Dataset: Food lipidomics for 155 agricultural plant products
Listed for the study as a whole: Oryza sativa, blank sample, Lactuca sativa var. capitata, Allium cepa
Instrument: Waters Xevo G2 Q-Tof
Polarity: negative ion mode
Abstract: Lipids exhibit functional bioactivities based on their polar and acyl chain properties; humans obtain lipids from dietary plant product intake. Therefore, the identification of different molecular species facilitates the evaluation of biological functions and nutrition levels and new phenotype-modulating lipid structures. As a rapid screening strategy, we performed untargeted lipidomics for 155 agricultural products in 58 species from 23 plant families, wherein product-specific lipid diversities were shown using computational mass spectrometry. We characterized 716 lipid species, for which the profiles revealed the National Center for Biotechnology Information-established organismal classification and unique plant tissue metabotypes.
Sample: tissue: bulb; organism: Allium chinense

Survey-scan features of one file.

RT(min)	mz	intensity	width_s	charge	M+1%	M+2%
8.86	320.716	5.2e2	2	-	-	-
8.87	160.890	3.1e2	2	-	-	-
8.88	201.958	2.4e2	3	-	-	-
8.88	255.824	2.5e2	2	-	-	-
8.88	344.192	1.8e2	2	-	-	-
8.89	432.624	3.8e2	2	-	-	-
8.89	318.722	3.1e2	2	-	-	-
8.89	257.824	3.0e2	2	-	-	-
8.89	101.937	2.3e2	4	-	-	-
8.90	148.055	3.2e2	3	-	-	-
8.90	243.956	2.6e2	4	-	-	-
8.90	324.713	2.3e2	4	-	-	-
8.91	259.817	2.1e2	2	-	-	-
8.92	199.807	2.9e2	2	-	-	-
8.93	671.464	6.7e2	4	-	-	-
8.93	195.812	6.4e2	2	-	-	-
8.93	146.967	5.3e2	3	-	-	-
8.93	696.472	3.5e2	3	-	-	-
8.93	320.710	3.4e2	3	-	-	-
8.93	121.040	3.0e2	4	-	-	-
8.93	142.883	3.7e2	3	-	-	-
8.93	134.039	3.2e2	4	-	-	-
8.94	134.897	1.8e2	2	-	-	-
8.94	109.037	5.2e2	2	-	-	-
8.94	697.493	3.9e2	5	-	-	-
8.94	138.016	1.9e2	2	-	-	-
8.95	299.194	4.8e2	1	-	-	-
8.95	139.014	2.4e2	2	-	-	-
8.95	195.810	3.6e2	1	-	-	-
8.95	120.056	1.9e2	2	-	-	-
8.96	159.973	2.4e2	5	-	-	-
8.96	430.630	1.9e2	1	-	-	-
8.96	122.040	2.4e2	2	-	-	-
8.97	127.052	2.7e2	4	-	-	-
8.97	124.054	2.6e2	2	-	-	-
8.97	299.200	6.3e2	6	-	-	-
8.98	324.717	3.4e2	2	-	-	-
8.98	485.282	1.8e2	2	-	-	-
8.98	300.205	2.3e2	3	-	-	-
8.99	219.849	4.5e2	2	-	-	-
9.00	189.865	2.3e2	1	-	-	-
9.00	123.056	3.4e2	4	-	-	-
9.00	148.053	2.8e2	3	-	-	-
9.00	134.036	1.8e2	5	-	-	-
9.00	674.489	5.6e2	2	-	-	-
9.00	146.966	3.7e2	4	-	-	-
9.00	191.859	2.0e2	2	-	-	-
9.01	697.483	6.0e2	3	-	-	-
9.02	120.057	3.0e2	2	-	-	-
9.02	199.806	2.2e2	2	-	-	-
9.02	107.025	2.2e2	1	-	-	-
9.02	142.882	3.9e2	1	-	-	-
9.02	121.038	2.7e2	2	-	-	-
9.03	106.042	2.9e2	3	-	-	-
9.03	187.942	3.9e2	2	-	-	-
9.03	485.290	2.3e2	3	-	-	-
9.03	138.017	1.8e2	2	-	-	-
9.04	124.057	2.4e2	1	-	-	-
9.04	136.050	2.2e2	2	-	-	-
9.04	672.473	4.3e2	3	-	-	-
9.05	197.807	6.9e2	2	-	-	-
9.05	142.885	3.6e2	3	-	-	-
9.05	134.896	3.3e2	4	-	-	-
9.05	697.485	4.5e2	3	-	-	-
9.05	257.824	2.3e2	1	-	-	-
9.06	219.845	6.0e2	3	-	-	-
9.06	255.822	4.4e2	2	-	-	-
9.06	673.480	3.1e2	3	-	-	-
9.06	243.951	2.5e2	2	-	-	-
9.06	699.503	1.9e2	3	-	-	-
9.06	695.464	5.7e2	4	-	-	-
9.06	199.805	2.8e2	3	-	-	-
9.07	430.634	1.9e2	3	-	-	-
9.07	162.892	3.2e2	1	-	-	-
9.07	261.891	2.0e2	2	-	-	-
9.08	197.811	5.4e2	2	-	-	-
9.08	257.818	2.2e2	2	-	-	-
9.08	144.881	7.0e2	2	-	-	-
9.08	318.719	3.4e2	2	-	-	-
9.08	344.189	2.8e2	1	-	-	-
9.09	221.842	5.9e2	3	-	-	-
9.09	177.859	2.0e2	3	-	-	-
9.10	138.023	4.1e2	2	-	-	-
9.10	671.468	6.8e2	4	1	43	-
9.10	142.879	4.0e2	3	-	-	-
9.10	673.485	3.5e2	2	-	-	-
9.10	219.849	4.8e2	3	-	-	-
9.11	158.894	2.0e2	3	-	-	-
9.11	187.939	1.9e2	2	-	-	-
9.11	164.897	1.8e2	2	-	-	-
9.12	255.814	6.1e2	1	-	-	-
9.13	243.901	2.0e2	4	-	-	-
9.13	671.462	6.0e2	4	-	-	-
9.13	146.970	2.0e2	4	-	-	-
9.13	197.808	6.6e2	4	-	-	-
9.13	123.058	5.5e2	2	-	-	-
9.15	160.053	2.8e2	3	-	-	-
9.15	756.458	2.0e2	2	-	-	-
9.15	219.845	6.2e2	3	-	-	-
9.15	697.474	4.8e2	2	-	-	-
9.15	144.883	4.2e2	2	-	-	-
9.16	322.712	5.7e2	4	-	-	-
9.16	695.479	5.6e2	3	-	-	-
9.16	138.021	2.0e2	4	-	-	-
9.16	133.014	2.4e2	2	-	-	-
9.16	673.491	3.4e2	2	-	-	-
9.17	146.967	6.6e2	3	-	-	-
9.17	699.509	2.9e2	3	-	-	-
9.17	134.037	2.7e2	3	-	-	-
9.18	137.038	5.3e2	2	-	-	-
9.18	136.053	2.6e2	5	-	-	-
9.18	187.944	2.2e2	1	-	-	-
9.19	219.847	5.0e2	2	-	-	-
9.19	159.981	3.1e2	2	-	-	-
9.20	182.833	2.9e2	2	-	-	-
9.20	485.284	2.8e2	1	-	-	-
9.20	221.843	6.3e2	3	-	-	-
9.21	199.805	4.1e2	1	-	-	-
9.21	324.723	2.0e2	2	-	-	-
9.22	200.862	2.9e2	3	-	-	-
9.22	146.963	3.7e2	2	-	-	-
9.22	257.821	2.6e2	2	-	-	-
9.22	142.040	2.5e2	4	-	-	-
9.23	695.471	4.4e2	3	-	-	-
9.23	673.494	3.0e2	3	-	-	-
9.23	286.756	1.8e2	3	-	-	-
9.24	101.933	5.2e2	3	-	-	-
9.24	673.479	3.9e2	2	-	-	-
9.24	123.057	2.3e2	2	-	-	-
9.25	146.879	2.3e2	3	-	-	-
9.25	195.811	6.0e2	7	-	-	-
9.25	672.471	3.7e2	5	-	-	-
9.26	142.883	3.5e2	2	-	-	-
9.26	119.948	2.4e2	3	-	-	-
9.26	199.807	3.8e2	2	-	-	-
9.27	106.042	2.8e2	3	-	-	-
9.27	696.464	1.8e2	4	-	-	-
9.28	758.470	2.8e2	2	-	-	-
9.29	243.957	3.2e2	1	-	-	-
9.29	134.037	3.1e2	3	-	-	-
9.29	139.010	2.6e2	3	-	-	-
9.29	101.936	2.7e2	2	-	-	-
9.30	669.451	1.8e2	2	-	-	-
9.30	243.955	1.8e2	2	-	-	-
9.31	697.485	3.8e2	3	-	-	-
9.31	102.932	2.8e2	3	-	-	-
9.31	115.004	2.7e2	2	-	-	-
9.31	177.862	2.4e2	2	-	-	-
9.32	107.028	3.3e2	2	-	-	-
9.33	146.967	3.2e2	4	-	-	-
9.33	122.037	1.8e2	2	-	-	-
9.33	322.718	6.0e2	3	-	-	-
9.33	199.804	2.3e2	3	-	-	-
9.33	324.718	2.1e2	2	-	-	-
9.33	696.475	1.9e2	2	-	-	-
9.34	101.934	2.4e2	2	-	-	-
9.34	187.941	2.1e2	2	-	-	-
9.35	673.483	3.3e2	1	-	-	-
9.35	758.473	2.9e2	2	-	-	-
9.35	492.103	2.7e2	2	-	-	-
9.35	136.049	2.3e2	2	-	-	-
9.35	221.844	4.3e2	2	-	-	-
9.35	142.886	2.1e2	3	-	-	-
9.36	137.035	2.5e2	2	-	-	-
9.36	697.485	3.5e2	3	-	-	-
9.36	223.840	1.9e2	3	-	-	-
9.36	134.898	1.8e2	1	-	-	-
9.37	319.236	3.0e2	2	-	-	-
9.37	156.897	2.1e2	2	-	-	-
9.37	138.022	1.9e2	3	-	-	-
9.37	134.034	3.1e2	2	-	-	-
9.38	150.068	1.9e2	2	-	-	-
9.38	231.926	2.2e2	1	-	-	-
9.39	197.810	6.4e2	7	-	-	-
9.39	430.634	2.2e2	2	-	-	-
9.40	324.712	4.4e2	1	-	-	-
9.40	199.806	3.5e2	2	-	-	-
9.40	159.976	1.9e2	4	-	-	-
9.40	672.467	2.6e2	2	-	-	-
9.41	299.204	6.3e2	1	-	-	-
9.41	344.190	2.0e2	3	-	-	-
9.42	144.883	5.0e2	6	-	-	-
9.42	148.057	2.8e2	3	-	-	-
9.42	124.052	2.4e2	3	-	-	-
9.43	318.721	6.0e2	2	-	-	-
9.43	199.801	2.9e2	2	-	-	-
9.43	257.829	2.6e2	3	-	-	-
9.43	138.020	4.0e2	2	-	-	-
9.43	221.847	3.6e2	3	-	-	-
9.43	160.843	1.8e2	2	-	-	-
9.43	485.284	1.8e2	3	-	-	-
9.44	243.960	3.8e2	2	-	-	-
9.44	121.036	3.8e2	4	-	-	-
9.44	159.978	2.2e2	3	-	-	-
9.44	221.842	2.5e2	2	-	-	-
9.46	195.813	5.9e2	2	-	-	-
9.46	696.466	2.9e2	4	-	-	-
9.46	123.057	2.5e2	4	-	-	-
9.46	324.709	3.6e2	2	-	-	-
9.46	187.946	2.8e2	2	-	-	-
9.46	672.466	3.2e2	1	-	-	-
9.47	243.954	3.9e2	2	-	-	-
9.47	101.936	3.6e2	2	-	-	-
9.47	146.971	3.3e2	2	-	-	-
9.48	139.006	2.2e2	4	-	-	-
9.48	200.858	2.5e2	2	-	-	-
9.48	319.230	2.3e2	3	-	-	-
9.49	322.712	4.0e2	2	-	-	-
9.49	756.454	3.1e2	2	-	-	-
9.51	300.211	2.4e2	2	-	-	-
9.51	319.225	2.0e2	2	-	-	-
9.52	142.883	3.5e2	2	-	-	-
9.53	146.966	4.9e2	2	-	-	-
9.53	697.484	3.6e2	3	-	-	-
9.54	133.042	5.4e2	2	-	-	-
9.54	322.717	4.5e2	2	-	-	-
9.54	123.054	2.6e2	3	-	-	-
9.54	106.043	2.5e2	2	-	-	-
9.54	124.049	1.9e2	1	-	-	-
9.54	157.931	1.8e2	2	-	-	-
9.55	144.884	4.7e2	2	-	-	-
9.55	324.715	2.8e2	3	-	-	-
9.56	146.968	3.2e2	1	-	-	-
9.56	130.042	2.0e2	3	-	-	-
9.56	699.508	2.2e2	2	-	-	-
9.56	142.886	3.8e2	2	-	-	-
9.56	255.824	3.4e2	3	-	-	-
9.57	696.478	2.2e2	2	-	-	-
9.57	162.894	2.2e2	4	-	-	-
9.57	261.893	2.3e2	3	-	-	-
9.57	121.041	2.2e2	2	-	-	-
9.58	153.869	3.5e2	2	-	-	-
9.58	156.896	2.2e2	2	-	-	-
9.58	485.287	2.0e2	3	-	-	-
9.58	101.934	4.9e2	2	-	-	-
9.59	674.491	2.4e2	2	-	-	-
9.59	160.894	1.9e2	1	-	-	-
9.59	697.478	3.7e2	4	-	-	-
9.59	191.020	2.0e2	3	-	-	-
9.59	257.824	1.9e2	5	-	-	-
9.60	144.881	5.0e2	3	-	-	-
9.60	180.859	2.7e2	3	-	-	-
9.61	673.486	2.2e2	1	-	-	-
9.61	146.971	3.9e2	3	-	-	-
9.61	324.712	3.2e2	2	-	-	-
9.61	139.008	1.9e2	4	-	-	-
9.62	672.478	3.4e2	2	-	-	-
9.62	199.805	3.2e2	5	-	-	-
9.64	148.049	2.5e2	2	-	-	-
9.64	300.209	1.8e2	2	-	-	-
9.65	219.842	3.9e2	3	-	-	-
9.65	673.482	3.5e2	3	-	-	-
9.65	399.928	3.5e2	2	-	-	-
9.65	494.105	1.8e2	2	-	-	-
9.66	671.470	6.5e2	8	-	-	-
9.66	107.025	4.6e2	1	-	-	-
9.66	123.057	2.6e2	5	-	-	-
9.66	324.722	2.5e2	2	-	-	-
9.67	226.894	2.6e2	2	-	-	-
9.67	697.496	3.4e2	3	-	-	-
9.67	106.038	2.7e2	2	-	-	-
9.68	137.036	3.2e2	2	-	-	-
9.68	134.896	2.1e2	2	-	-	-
9.68	199.808	2.1e2	2	-	-	-
9.69	318.716	2.1e2	3	-	-	-
9.70	101.934	4.0e2	2	-	-	-
9.70	734.474	2.2e2	3	-	-	-
9.70	182.840	1.8e2	2	-	-	-
9.70	320.720	4.3e2	4	-	-	-
9.70	357.876	4.0e2	2	-	-	-
9.70	119.946	3.4e2	2	-	-	-
9.70	243.905	2.7e2	2	-	-	-
9.71	286.756	2.8e2	2	-	-	-
9.71	199.801	2.7e2	2	-	-	-
9.72	199.809	4.4e2	2	-	-	-
9.72	324.713	4.2e2	2	-	-	-
9.73	195.811	4.6e2	3	-	-	-
9.73	699.494	2.9e2	2	-	-	-
9.73	696.478	2.5e2	3	-	-	-
9.73	758.458	2.3e2	3	-	-	-
9.74	144.879	6.3e2	1	-	-	-
9.74	201.954	5.1e2	2	-	-	-
9.74	159.976	3.1e2	2	-	-	-
9.74	160.892	2.1e2	6	-	-	-
9.74	136.053	3.4e2	1	-	-	-
9.74	734.462	1.8e2	2	-	-	-
9.75	698.478	2.3e2	1	-	-	-
9.75	197.808	6.8e2	2	-	-	-
9.75	219.847	6.7e2	7	-	-	-
9.75	181.937	2.0e2	2	-	-	-
9.76	144.882	5.2e2	10	-	-	-
9.76	134.894	2.6e2	2	-	-	-
9.76	286.761	1.8e2	4	-	-	-
9.76	695.466	5.4e2	5	-	-	-
9.76	243.899	2.1e2	3	-	-	-
9.76	148.051	1.8e2	2	-	-	-
9.78	300.206	3.2e2	2	-	-	-
9.78	187.943	3.0e2	2	-	-	-
9.78	344.185	2.1e2	1	-	-	-
9.79	697.480	4.8e2	3	-	-	-
9.79	144.924	4.0e2	2	-	-	-
9.79	107.025	3.8e2	3	-	-	-
9.79	324.716	3.7e2	4	-	-	-
9.79	101.933	2.7e2	1	-	-	-
9.79	156.896	2.4e2	3	-	-	-
9.80	485.282	2.1e2	2	-	-	-
9.80	673.490	2.9e2	2	-	-	-
9.80	134.893	2.7e2	1	-	-	-
9.81	119.949	4.7e2	1	-	-	-
9.81	146.964	4.0e2	4	-	-	-
9.81	133.017	2.2e2	2	-	-	-
9.81	142.879	4.8e2	2	-	-	-
9.81	231.940	2.3e2	2	-	-	-
9.82	320.717	5.4e2	2	-	-	-
9.82	199.807	4.0e2	2	-	-	-
9.82	182.834	3.4e2	3	-	-	-
9.83	187.938	3.8e2	2	-	-	-
9.83	672.464	2.2e2	2	-	-	-
9.84	134.896	2.8e2	3	-	-	-
9.84	157.931	2.3e2	3	-	-	-
9.84	288.755	2.2e2	1	-	-	-
9.84	134.033	2.4e2	2	-	-	-
9.86	695.471	6.0e2	1	-	-	-
9.86	221.842	6.8e2	3	-	-	-
9.86	115.921	3.0e2	2	-	-	-
9.86	101.935	3.0e2	2	-	-	-
9.86	263.886	2.9e2	2	-	-	-
9.87	159.980	3.1e2	1	-	-	-
9.87	130.041	2.4e2	3	-	-	-
9.88	318.723	2.0e2	2	-	-	-
9.89	219.850	3.8e2	3	-	-	-
9.89	430.634	1.9e2	3	-	-	-
9.89	159.976	2.7e2	1	-	-	-
9.90	128.035	1.8e2	2	-	-	-
9.90	148.054	2.2e2	2	-	-	-
9.90	138.018	2.0e2	2	-	-	-
9.91	133.013	3.0e2	2	-	-	-
9.91	671.463	5.8e2	2	-	-	-
9.91	113.001	1.8e2	2	-	-	-
9.92	142.884	3.3e2	4	-	-	-
9.92	124.051	2.7e2	3	-	-	-
9.92	199.807	4.7e2	3	-	-	-
9.92	695.468	4.3e2	4	-	-	-
9.92	243.950	2.6e2	2	-	-	-
9.92	137.034	1.9e2	1	-	-	-
9.92	162.891	1.8e2	2	-	-	-
9.93	121.038	4.0e2	2	-	-	-
9.93	673.488	2.9e2	2	-	-	-
9.93	101.934	2.6e2	2	-	-	-
9.93	257.822	2.2e2	3	-	-	-
9.94	324.713	3.4e2	5	-	-	-
9.94	243.901	2.4e2	3	-	-	-
9.95	144.881	5.6e2	6	-	-	-
9.95	255.820	2.2e2	1	-	-	-
9.96	320.718	4.8e2	5	-	-	-
9.96	125.035	2.4e2	3	-	-	-
9.96	300.204	2.2e2	4	-	-	-
9.98	144.882	4.5e2	6	-	-	-
9.98	159.978	3.1e2	1	-	-	-
9.99	300.208	2.2e2	3	-	-	-
9.99	671.469	6.9e2	7	-	-	-
9.99	121.039	2.4e2	3	-	-	-
10.00	255.821	4.5e2	3	-	-	-
10.00	673.490	4.9e2	3	1	40	-
10.00	119.945	3.4e2	2	-	-	-
10.00	699.499	1.9e2	3	-	-	-
10.00	148.047	4.3e2	2	-	-	-
10.00	142.884	2.7e2	3	-	-	-
10.01	146.964	4.8e2	5	-	-	-
10.01	324.718	4.0e2	2	-	-	-
10.01	672.478	3.8e2	4	-	-	-
10.01	261.889	2.5e2	2	-	-	-
10.02	109.037	6.7e2	4	-	-	-
10.02	219.848	4.9e2	5	-	-	-
10.02	197.812	4.9e2	3	-	-	-
10.02	142.882	4.1e2	6	-	-	-
10.02	243.951	2.3e2	2	-	-	-
10.03	123.055	2.5e2	2	-	-	-
10.03	318.720	4.1e2	2	-	-	-
10.03	119.944	2.0e2	3	-	-	-
10.05	146.878	4.2e2	2	-	-	-
10.05	293.176	3.5e2	2	-	-	-
10.05	195.815	3.1e2	3	-	-	-
10.05	121.042	2.5e2	1	-	-	-
10.05	696.483	2.4e2	2	-	-	-
10.05	182.842	1.9e2	3	-	-	-
10.06	322.720	4.9e2	5	-	-	-
10.06	177.860	2.2e2	1	-	-	-
10.07	135.051	1.8e2	1	-	-	-
10.08	199.808	4.7e2	1	-	-	-
10.08	136.049	3.5e2	1	-	-	-
10.08	219.845	3.8e2	5	-	-	-
10.09	106.039	2.0e2	4	-	-	-
10.10	324.715	2.7e2	4	-	-	-
10.11	673.476	3.3e2	4	-	-	-
10.11	107.025	3.5e2	2	-	-	-
10.12	142.878	3.9e2	4	-	-	-
10.12	137.032	1.9e2	3	-	-	-
10.13	695.472	4.3e2	3	1	53	-
10.13	255.824	2.0e2	2	-	-	-
